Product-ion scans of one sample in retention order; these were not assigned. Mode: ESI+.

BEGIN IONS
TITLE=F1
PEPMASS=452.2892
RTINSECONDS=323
89.0614 175
99.0468 155
101.0574 259
103.0785 576
104.0765 183
117.0905 999
131.1059 170
133.0860 366
147.1040 162
161.1134 426
172.1066 145
175.1300 256
177.0868 151
194.1186 164
208.1321 228
223.1473 251
239.0568 143
257.1342 187
293.1960 154
318.9886 170
344.1324 176
406.3592 166
END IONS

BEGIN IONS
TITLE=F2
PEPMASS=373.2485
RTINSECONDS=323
165.0584 199
175.0958 178
203.0571 285
211.1886 190
221.0729 256
233.1188 336
239.1144 250
268.2629 999
269.2645 761
269.3140 158
285.1837 193
292.1555 294
309.1664 161
319.9841 158
321.8849 205
331.2160 205
337.2610 199
352.3769 265
364.2062 208
371.2212 410
371.3164 161
371.3377 131
END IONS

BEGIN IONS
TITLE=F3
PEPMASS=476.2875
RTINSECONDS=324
89.0583 105
103.0733 215
117.0911 376
129.0885 75
133.0869 219
143.1088 70
147.0993 119
161.1132 111
173.0976 88
193.0227 87
199.0967 94
210.1265 89
232.1685 80
239.8123 107
305.1221 107
319.1349 99
319.2002 82
440.9779 70
473.3077 74
473.7893 169
474.2850 97
476.2943 999
END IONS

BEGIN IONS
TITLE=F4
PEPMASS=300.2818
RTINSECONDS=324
111.0419 61
117.0516 61
135.0731 77
196.8981 43
198.9607 72
252.2667 187
253.2710 41
264.1273 55
264.2667 97
265.2790 39
267.9472 41
269.9223 49
279.9668 43
281.9247 94
282.2753 999
282.9035 58
283.1658 69
283.1909 98
283.2835 299
286.2381 65
289.9994 58
290.9303 65
END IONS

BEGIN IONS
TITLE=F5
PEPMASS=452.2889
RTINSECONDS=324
81.0315 172
87.0825 187
103.0761 185
117.0893 470
133.0833 999
147.0997 880
152.1048 231
161.1160 596
175.1322 393
177.1162 170
191.1270 285
199.0951 287
203.9094 216
267.1733 206
275.1479 191
280.2682 180
289.1706 187
293.1899 193
305.1206 185
306.8884 187
344.9023 193
350.8678 201
END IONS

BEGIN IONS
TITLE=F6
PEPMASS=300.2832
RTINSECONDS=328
252.2667 60
264.2658 52
282.2765 999
283.1815 52
283.2800 212
284.2821 38
300.2865 102
END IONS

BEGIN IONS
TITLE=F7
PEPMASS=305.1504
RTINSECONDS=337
115.0713 561
169.0579 658
171.0128 815
211.1362 701
230.0485 587
245.8660 807
247.9063 982
250.0157 999
263.9809 342
264.1573 535
267.9063 561
303.0314 535
END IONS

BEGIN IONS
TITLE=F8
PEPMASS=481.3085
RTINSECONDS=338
89.0587 666
103.0745 999
104.0761 264
117.0903 638
131.1071 267
161.1160 522
175.1251 229
176.1320 267
177.1066 207
189.1530 225
205.1431 577
209.1317 280
219.1554 326
249.1666 280
253.9434 220
267.1684 232
314.8550 257
374.2236 202
422.7846 237
449.2744 248
478.3546 251
479.2852 907
END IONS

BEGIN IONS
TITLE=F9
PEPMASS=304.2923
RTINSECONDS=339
91.0578 488
212.2400 999
213.2330 293
255.9798 252
266.9132 104
276.9011 309
285.2866 82
END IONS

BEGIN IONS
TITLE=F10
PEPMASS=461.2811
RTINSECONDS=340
85.0384 88
103.0768 150
117.0848 98
117.1060 79
131.1064 108
131.1414 113
133.0878 244
147.1042 136
161.1110 110
162.1199 97
187.1427 95
191.1260 160
237.1646 96
368.8831 89
412.3324 81
437.8897 89
438.3206 123
439.9077 115
454.2454 96
458.2711 101
459.3022 160
461.2866 999
END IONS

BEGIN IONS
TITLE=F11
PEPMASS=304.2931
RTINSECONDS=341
91.0505 236
92.0567 141
163.0274 158
191.0191 83
211.2034 107
212.2366 999
213.2360 389
222.9241 65
248.9317 49
261.9243 169
284.2944 100
289.0659 42
END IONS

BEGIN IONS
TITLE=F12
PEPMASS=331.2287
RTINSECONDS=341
83.0209 115
115.0432 41
203.1094 33
251.8493 40
271.2019 999
272.2041 195
272.2368 30
END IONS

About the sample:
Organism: Homo sapiens
Instrument: maXis
Study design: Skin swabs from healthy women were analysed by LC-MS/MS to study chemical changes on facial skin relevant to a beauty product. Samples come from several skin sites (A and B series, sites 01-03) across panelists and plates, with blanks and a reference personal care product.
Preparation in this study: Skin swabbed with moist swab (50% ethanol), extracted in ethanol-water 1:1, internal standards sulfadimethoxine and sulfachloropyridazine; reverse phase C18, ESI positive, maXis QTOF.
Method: C18 reverse phase, ESI positive, maXis
Clinical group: healthy
Extract: ethanol-water 1:1
Material: facial skin swab
Data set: Shiseido skin samples
